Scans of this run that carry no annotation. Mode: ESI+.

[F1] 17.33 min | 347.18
329.1009/100.0  301.1217/28.8  311.1979/16.4  319.0698/12.8  265.1668/11.5  287.1185/8.9  283.1670/6.9  219.1768/5.4  285.2541/5.1  303.0859/4.8  330.0525/4.4  293.2213/4.0  328.1615/4.0  221.0387/3.7  305.1963/3.7  302.1971/3.5  209.1896/3.3  273.2145/2.9

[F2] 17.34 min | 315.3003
158.1472/100.0  159.0123/97.1  298.1363/56.0  271.1575/20.9  298.9796/17.1  270.1862/11.0  288.0973/10.9  272.2023/8.6  174.9911/8.3  280.0547/8.2  161.0578/6.9  149.1246/4.5  262.1370/4.3  242.1268/4.3  289.2221/4.0  215.1882/3.6  284.2509/3.2  255.9804/3.2

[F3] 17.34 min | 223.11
163.0126/100.0  205.0347/95.8  177.1191/37.9  172.0935/8.1  195.1469/6.7  148.9960/6.4  181.0336/5.9  165.0243/5.5  187.1255/4.5  204.1002/4.3  151.1658/3.1  179.1020/2.9  147.0961/2.9  206.1283/2.3  137.0129/2.2  164.0595/2.1  208.0190/2.1  167.1186/2.1

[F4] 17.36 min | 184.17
111.9607/100.0  166.0595/27.4  128.0300/20.4  141.9847/9.4  109.9550/6.2  124.0066/5.9  70.0175/5.0  85.9276/3.8  99.9773/3.7  55.9421/3.4

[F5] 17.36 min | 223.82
162.9863/100.0  205.0157/68.9  176.9877/34.0  206.0420/32.4  163.9699/10.9  164.9143/10.2  178.0184/9.1  172.1594/8.7  150.9558/6.3  195.9946/4.6  195.0106/4.6  182.9870/4.6  207.0159/4.0  149.0211/3.7  181.0167/2.9  178.9949/2.8  182.0627/2.7  135.0128/2.7

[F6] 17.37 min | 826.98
808.7984/100.0  808.1345/98.4  791.0350/50.4  699.3702/28.3  790.1888/27.9  742.3813/21.8  780.9850/21.6  764.3123/17.0  421.1743/16.6  475.1689/16.1  465.1025/13.1  680.9855/13.1  642.1838/11.6  598.5730/11.0  746.0673/10.7  335.2315/10.1  392.9100/10.0  758.8676/9.7

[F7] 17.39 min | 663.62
645.1990/100.0  646.2615/38.1  627.1838/35.2  602.4648/10.5  620.2571/9.1  585.3495/7.0  436.9897/6.9  609.0184/6.7  630.9853/6.6  451.1793/6.1  517.3663/5.9  618.2371/5.8  498.1047/5.7  535.1835/5.3  505.3969/5.2  592.2251/5.1  536.0762/5.1  361.3484/5.0

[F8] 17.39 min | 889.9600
871.1804/100.0  853.2819/81.7  872.0278/39.9  550.7952/38.9  810.4553/32.5  857.5381/23.0  732.5029/22.0  497.4120/21.1  829.3483/18.0  706.4124/17.8  872.5302/16.1  611.2406/15.2  757.5770/14.9  734.1529/13.7  827.7296/13.0  311.2766/12.7  825.8997/11.8  293.0435/11.6

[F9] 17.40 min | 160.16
103.9304/100.0  102.9617/85.0  102.0362/21.3  141.9859/16.2  118.0407/8.4  117.0454/5.9  56.9425/3.7  58.0062/2.7

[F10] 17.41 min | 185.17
113.0231/100.0  111.9773/55.9  167.0886/33.9  129.0038/18.5  128.0197/8.6  125.0520/7.6  143.0143/6.6  69.8838/5.5  111.0381/5.2  70.9020/5.0  156.9887/4.2  86.0135/3.6  55.9080/3.1  100.9659/2.8  124.0929/2.8  100.0946/2.6  138.9893/2.6  110.0200/2.4

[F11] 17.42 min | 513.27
295.1431/100.0  495.1230/64.4  241.0328/53.2  441.1724/30.2  477.1344/10.5  385.1176/9.2  296.0914/8.2  204.9825/7.5  495.9158/6.9  386.2484/6.4  467.2658/5.6  494.3164/5.3  469.1686/5.2  393.1922/3.9  242.0804/3.4  453.2823/3.3  503.9554/3.2  442.2025/3.0

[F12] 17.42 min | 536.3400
473.1709/100.0  273.0863/19.3  518.1291/11.2  519.1624/9.2  401.1361/5.8  501.2389/4.7  491.0869/3.8  455.1880/3.0  255.2496/2.1

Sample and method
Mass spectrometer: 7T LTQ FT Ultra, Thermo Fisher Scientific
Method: reverse phase LC, positive ESI, FT-ICR
Run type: pooled QC
Dataset: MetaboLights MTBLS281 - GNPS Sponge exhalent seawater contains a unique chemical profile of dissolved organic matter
